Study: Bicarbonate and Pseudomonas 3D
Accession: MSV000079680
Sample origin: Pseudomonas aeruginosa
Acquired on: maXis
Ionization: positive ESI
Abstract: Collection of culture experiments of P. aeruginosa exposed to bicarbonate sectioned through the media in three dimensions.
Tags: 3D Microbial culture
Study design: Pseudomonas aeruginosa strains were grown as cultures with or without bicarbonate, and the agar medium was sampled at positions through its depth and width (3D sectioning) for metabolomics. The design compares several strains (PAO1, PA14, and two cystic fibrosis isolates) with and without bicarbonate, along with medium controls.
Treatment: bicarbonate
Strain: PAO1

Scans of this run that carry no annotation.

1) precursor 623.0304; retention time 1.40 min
```
97.1170  84
155.0819  100
290.8361  84
426.8732  59
453.0414  70
458.9542  89
477.8172  64
490.8752  94
518.0756  98
520.1906  79
532.7006  68
539.9555  65
558.7537  81
582.6810  65
```

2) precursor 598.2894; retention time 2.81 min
```
86.0557  19
127.0833  17
141.0707  20
143.1196  22
171.1109  22
189.0888  27
229.8969  16
379.6633  22
428.2068  91
430.2129  19
456.7101  26
513.2361  100
513.7406  88
513.9304  16
```

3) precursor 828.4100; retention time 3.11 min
```
123.9366  13
124.0385  15
200.1374  10
226.1181  11
242.1459  19
248.1076  10
341.2182  15
405.0442  9
488.1980  100
489.2041  12
567.8165  11
587.2682  18
588.2791  17
828.4033  23
```

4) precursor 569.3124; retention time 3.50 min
```
86.1055  18
115.0848  21
117.9644  18
130.0652  16
251.1034  21
263.1350  16
313.1823  17
346.1411  18
409.0101  17
444.7070  24
469.9720  16
526.8534  20
553.2369  24
569.3109  100
```

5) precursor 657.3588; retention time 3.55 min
```
99.0424  13
172.1057  12
195.1160  15
201.1145  12
211.1413  12
217.1343  15
300.1554  100
392.0368  13
393.9637  13
405.9289  12
448.9132  14
587.1955  13
654.3269  23
657.3574  15
```

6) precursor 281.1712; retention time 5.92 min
```
105.0662  13
146.0604  22
159.0662  38
169.0267  14
172.0733  14
183.0668  23
186.0552  22
187.1005  13
195.0707  14
196.0748  100
209.0849  20
210.0877  25
212.1138  14
225.0786  24
```

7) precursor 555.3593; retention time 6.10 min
```
67.9638  12
196.1087  12
235.0465  12
239.2032  13
261.1498  12
265.0738  14
268.1376  12
268.1742  14
270.1840  82
271.1851  22
286.1799  100
287.1807  34
439.1169  12
501.0620  11
```

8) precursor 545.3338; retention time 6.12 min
```
123.0773  10
221.9084  11
260.1680  15
263.1546  11
286.1779  100
287.1859  27
289.1337  11
313.2002  12
317.1349  12
350.2252  13
358.1709  14
386.8041  11
395.1562  14
483.3080  12
```

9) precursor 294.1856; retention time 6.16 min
```
93.0333  7
159.0664  27
160.0665  9
168.0784  15
169.0786  8
170.0560  9
172.0739  23
183.0686  14
184.0747  100
185.0814  55
186.0891  7
194.0817  7
198.0860  8
253.1206  6
```

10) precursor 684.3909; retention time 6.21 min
```
270.1859  100
271.1897  27
272.1989  39
273.2018  11
```

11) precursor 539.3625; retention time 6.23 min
```
270.1852  99
271.1895  26
272.2008  100
273.2051  9
```

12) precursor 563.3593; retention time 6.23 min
```
144.0137  12
270.1803  12
272.2035  12
273.2007  13
292.1679  37
293.1623  23
293.2098  22
294.1836  100
295.1797  15
297.1324  13
300.1543  13
310.2594  13
357.1675  13
376.1745  12
```

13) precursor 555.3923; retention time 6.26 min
```
126.0615  12
157.1112  12
260.1666  10
270.1850  70
271.1910  17
272.2006  100
272.2808  11
273.2101  14
284.2005  23
286.1729  12
288.1971  62
289.1968  16
309.1611  11
353.8657  11
```

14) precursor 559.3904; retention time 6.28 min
```
270.1862  31
271.1862  6
272.2004  100
273.2039  31
288.1956  92
289.1999  20
290.2010  4
```

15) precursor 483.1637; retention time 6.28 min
```
105.1071  14
139.0736  15
140.0717  15
173.0983  16
240.9342  17
259.2164  14
265.9321  13
266.1818  13
288.1957  100
317.1706  13
337.1077  13
359.2631  16
368.9081  14
481.2787  13
```

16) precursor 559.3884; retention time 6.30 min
```
115.1532  5
270.1843  28
271.1895  15
272.2011  100
272.2444  6
273.2077  38
274.1818  7
274.2108  8
288.1963  97
289.1972  34
311.1843  5
324.3329  5
381.0516  6
449.2420  5
```

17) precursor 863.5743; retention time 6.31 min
```
288.1954  100
289.1978  21
290.2062  8
445.2960  11
451.2117  9
478.1567  8
535.0618  8
551.3737  8
575.3825  8
649.8046  8
685.1698  8
695.3953  10
713.0873  8
802.0695  9
```

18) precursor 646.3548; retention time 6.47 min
```
81.0664  10
98.9771  10
154.9435  9
162.0759  58
173.0165  11
224.1884  10
313.2735  100
314.2786  48
318.8611  12
393.2895  11
467.2724  11
507.4803  11
551.2383  9
620.2974  10
```

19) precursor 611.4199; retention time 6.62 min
```
227.2285  13
245.9956  13
279.0793  15
296.2024  46
297.2066  18
298.2186  51
299.2164  30
314.2138  100
315.2162  28
316.3318  14
331.0834  13
331.1792  13
336.1904  16
395.1009  13
```

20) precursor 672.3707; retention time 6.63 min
```
97.0250  8
135.0829  9
144.0644  23
145.9139  9
162.0738  44
173.0196  9
173.0955  15
229.0508  8
321.2222  9
339.2894  100
340.2932  35
342.3316  9
380.2486  8
413.1251  10
```

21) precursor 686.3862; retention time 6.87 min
```
162.0742  54
164.9248  32
184.0737  100
314.2086  56
315.1026  25
321.1689  23
351.2428  23
353.3046  98
354.3088  53
357.1498  26
371.1625  32
373.1955  26
385.1950  26
419.2281  27
```

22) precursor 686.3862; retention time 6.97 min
```
106.0895  10
133.0842  9
162.0737  60
185.0804  9
188.1052  12
259.1040  10
342.1441  9
353.3045  100
354.3098  36
371.2306  11
391.0867  11
392.3320  10
402.2408  9
445.2314  11
```

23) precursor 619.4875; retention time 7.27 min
```
294.2225  10
303.2281  12
317.2127  12
319.2271  19
320.2286  9
321.2403  100
322.2424  40
323.1849  13
324.2315  13
325.2070  9
335.3324  9
348.2248  12
375.2150  10
377.1658  10
```

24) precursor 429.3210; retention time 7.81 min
```
146.9628  12
189.0307  14
208.9414  12
212.9660  13
213.0414  12
237.1721  14
280.2993  13
310.3152  13
324.3266  57
325.3303  31
398.3450  12
410.3463  12
427.2885  16
429.3176  100
```

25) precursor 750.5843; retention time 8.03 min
```
130.0949  8
177.1147  8
202.0120  8
233.1129  10
325.2643  8
381.2609  100
381.3162  10
382.2653  24
391.2446  8
391.2825  19
392.3141  76
393.2609  12
393.3174  12
395.2330  9
```

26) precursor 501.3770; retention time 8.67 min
```
140.0620  14
143.0751  13
150.0657  17
159.1180  16
175.0124  15
189.0277  16
216.1423  14
223.0556  13
293.1286  15
331.3073  14
343.1741  15
361.2770  13
489.2776  15
501.3760  100
```

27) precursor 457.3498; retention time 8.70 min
```
107.0807  9
121.0961  10
133.1002  10
178.1292  9
182.0961  8
229.1019  8
241.0880  9
241.8354  8
254.2791  10
261.1846  10
393.2851  10
417.2278  8
438.4957  10
457.3497  100
```

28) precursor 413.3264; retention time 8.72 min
```
81.0682  14
93.0672  28
95.0813  13
105.0703  13
125.0590  12
141.1393  14
153.0565  22
157.0562  13
159.1157  14
179.1389  13
183.1627  15
245.1359  13
349.9573  13
413.3221  100
```

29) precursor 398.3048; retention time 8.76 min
```
95.0612  10
98.9869  10
109.0936  10
115.9629  11
123.1161  12
153.0547  22
159.0671  16
160.0723  22
162.0906  10
165.9858  12
172.0729  17
296.2909  12
359.2624  10
398.3055  100
```

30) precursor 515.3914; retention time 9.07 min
```
85.0373  18
132.1092  16
142.9437  16
149.0581  14
152.1111  16
202.1209  14
202.2184  14
218.0053  16
231.1262  16
248.1254  19
344.1771  17
405.2309  19
456.3073  18
515.3926  100
```

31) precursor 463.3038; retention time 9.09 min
```
68.0506  19
110.0676  12
121.0994  13
149.0984  14
165.0602  13
190.1036  14
211.1251  13
215.1123  16
279.1890  12
288.1342  14
351.1803  58
369.2707  12
461.3192  13
463.3044  100
```

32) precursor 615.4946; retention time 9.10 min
```
87.0397  11
173.0773  10
239.1416  10
260.1649  11
287.3182  10
301.1483  9
301.2090  9
311.2520  10
319.2625  9
327.1565  9
424.2674  12
570.5438  10
612.3947  10
615.4972  100
```

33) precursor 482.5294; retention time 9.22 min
```
163.1123  11
172.1111  12
173.1270  13
177.1703  12
181.0303  11
187.0926  12
229.1593  15
254.2817  14
282.3136  12
288.2084  12
439.1390  19
450.2454  12
480.5521  26
482.5297  100
```

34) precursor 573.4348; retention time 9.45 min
```
109.0585  19
163.1505  18
223.0887  18
239.0925  18
251.0916  26
288.1917  27
321.1549  18
349.3147  19
383.3096  20
442.0918  20
444.3557  18
571.3669  18
571.5462  25
573.4325  100
```

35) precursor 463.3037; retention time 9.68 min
```
124.0850  23
171.1162  18
229.0388  17
242.2862  24
318.1835  17
328.0341  25
353.2522  17
371.3398  22
376.7681  18
417.3278  18
460.4631  17
461.3286  21
461.3590  24
463.3043  100
```

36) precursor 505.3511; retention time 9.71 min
```
105.0703  39
127.0363  40
161.1204  47
214.0493  42
238.2539  37
256.2666  48
284.2931  45
295.2155  48
336.2392  39
361.3077  40
489.4673  39
503.3278  45
503.3850  62
505.3476  100
```

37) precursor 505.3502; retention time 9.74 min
```
107.0849  51
142.8732  36
211.1509  45
253.1425  36
256.2586  94
274.9898  37
283.1183  35
314.2739  37
401.2566  39
461.3268  35
462.3246  43
503.3312  75
503.4981  46
505.3487  100
```

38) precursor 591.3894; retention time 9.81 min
```
101.0714  17
110.0634  17
250.1911  18
277.1699  18
327.1132  17
353.2673  16
375.3266  21
446.3690  17
479.2597  44
543.2404  17
588.4124  19
589.4387  26
589.4822  19
591.3865  100
```

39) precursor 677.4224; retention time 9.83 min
```
257.2740  8
297.0984  8
310.1717  7
367.0965  8
377.2970  8
379.2424  8
393.1513  8
465.4115  8
506.2830  13
523.6104  8
617.3989  22
618.4076  8
640.9674  8
677.4227  100
```

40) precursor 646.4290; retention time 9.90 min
```
135.1053  7
206.0980  6
216.0979  6
223.0963  12
234.1516  11
235.1560  13
262.2590  8
280.1571  7
474.2843  10
477.3339  6
586.4034  24
587.4151  13
644.4100  11
646.4285  100
```

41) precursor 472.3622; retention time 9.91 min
```
77.0370  19
95.0826  27
107.0590  16
116.0507  44
125.0574  36
135.0444  36
149.1008  21
153.0521  100
171.0651  30
172.1172  32
174.1064  17
283.2021  19
286.0366  21
427.2187  17
```

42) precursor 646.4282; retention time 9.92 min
```
207.1437  19
216.1374  15
234.1456  21
262.1448  22
264.2616  16
280.1544  36
474.2832  27
534.3029  15
584.3799  17
586.4084  52
587.4086  18
590.4260  15
644.4097  27
646.4275  100
```

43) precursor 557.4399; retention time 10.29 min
```
95.0845  12
97.0856  11
123.0794  11
124.0841  14
140.8205  11
153.1226  11
191.9082  12
201.0551  11
208.9613  11
227.1474  11
232.1235  11
391.3166  11
514.3766  11
557.4385  100
```

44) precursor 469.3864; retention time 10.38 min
```
96.0874  6
116.0484  10
172.1141  13
215.2668  5
223.8493  5
227.1966  9
254.2467  34
254.2931  6
255.2491  6
285.2941  12
381.2495  5
466.5351  41
467.5414  16
469.3879  100
```

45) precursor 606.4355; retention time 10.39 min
```
102.0743  13
125.0857  12
135.0845  13
192.0655  12
258.1452  30
276.1605  43
304.1526  20
322.1635  100
323.1647  34
364.2495  13
421.2617  12
434.2913  19
435.2887  17
549.4058  13
```

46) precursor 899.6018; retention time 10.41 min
```
139.1483  5
165.2107  5
184.0837  6
201.0804  6
207.9940  6
219.1731  29
220.1742  8
221.2305  6
261.2295  5
378.2354  5
681.4369  6
881.4061  5
897.5486  8
899.5986  100
```

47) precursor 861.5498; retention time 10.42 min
```
415.1740  100
416.1804  38
471.2388  87
472.2392  32
527.3023  90
528.3049  44
563.2272  35
564.2311  17
581.2394  35
619.2911  20
637.3005  38
675.3561  29
731.4128  26
732.4121  18
```

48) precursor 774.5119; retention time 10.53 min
```
147.0446  13
157.1010  14
184.0714  26
265.1607  12
295.1349  15
306.1708  11
332.1546  13
334.1660  12
347.2924  12
369.2703  12
636.9825  11
714.4884  17
772.4916  24
774.5159  100
```

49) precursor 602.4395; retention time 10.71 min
```
151.0781  12
161.0598  36
179.0683  13
207.0633  40
225.0742  100
226.0782  23
299.1528  13
433.2542  12
488.2947  12
490.3144  33
493.2723  16
546.3677  14
600.4188  36
602.4378  93
```

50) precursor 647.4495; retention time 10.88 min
```
250.1689  14
262.2523  19
264.2729  24
272.2508  15
274.2157  14
293.1373  19
375.1722  16
375.3109  15
535.3231  27
644.3633  19
645.3779  17
645.4377  22
645.5410  16
647.4462  100
```

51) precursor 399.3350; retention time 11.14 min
```
98.9811  15
114.0912  15
119.0682  20
149.1347  17
150.0891  43
158.0854  24
161.0719  19
171.0846  25
197.0616  16
300.2608  15
301.2122  15
379.3150  19
397.3521  21
399.3364  100
```

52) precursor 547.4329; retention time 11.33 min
```
101.0735  69
143.9779  48
211.8999  38
243.1296  38
270.2509  38
270.3162  38
292.2653  41
319.1240  38
417.2690  39
427.1613  40
503.3469  38
530.5242  44
545.4103  49
545.4529  100
```

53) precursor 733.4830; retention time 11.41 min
```
184.0717  100
184.1094  13
184.2376  13
233.0771  12
256.1941  13
265.2675  12
279.0820  27
348.1820  12
383.2818  14
387.1597  13
505.3954  12
621.3553  22
731.5189  12
733.4882  93
```

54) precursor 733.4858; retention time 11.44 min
```
133.0841  16
184.0703  86
207.1234  18
249.1135  24
279.0778  27
297.0984  29
298.0944  19
374.2278  16
381.2994  15
562.4291  15
591.5391  16
673.4650  25
731.5176  26
733.4865  100
```

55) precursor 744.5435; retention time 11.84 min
```
101.0725  19
127.0698  20
184.0701  30
198.9412  20
251.0918  100
252.0986  23
269.1024  27
308.1485  20
329.1184  25
420.3071  23
603.5295  47
606.5453  19
687.4745  19
742.5312  34
```

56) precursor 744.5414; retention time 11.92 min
```
184.0677  24
233.0836  23
251.0932  100
269.1015  69
269.1469  16
274.9932  15
315.1591  19
381.2236  26
603.5357  43
604.5338  29
684.5089  32
687.4816  23
742.5245  37
744.5431  96
```

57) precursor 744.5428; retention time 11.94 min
```
143.9874  17
187.0745  17
198.8292  16
233.0827  20
251.0912  48
269.1033  69
270.1071  26
603.5341  16
605.5565  19
627.4469  19
687.4819  39
688.4842  20
742.5212  25
744.5358  100
```

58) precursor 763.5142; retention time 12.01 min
```
86.0944  11
101.0676  35
142.0948  10
175.1307  11
184.0720  100
185.0712  17
237.1320  10
237.9807  9
260.1693  18
299.0974  10
372.1750  11
437.2393  11
475.2924  9
490.4566  11
```

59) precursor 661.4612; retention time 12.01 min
```
151.8927  16
179.0712  24
207.0700  16
209.1114  15
274.2188  15
362.2487  15
437.2239  17
495.2661  41
521.4675  15
549.3305  14
550.3356  14
551.3325  16
552.3443  18
661.4618  100
```

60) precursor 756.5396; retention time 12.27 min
```
54.9444  14
85.0738  15
86.0907  14
184.0720  100
239.2396  11
260.1704  11
285.1352  11
320.1462  25
321.1510  12
346.1669  13
348.2263  12
467.5360  12
496.2050  11
756.5378  76
```
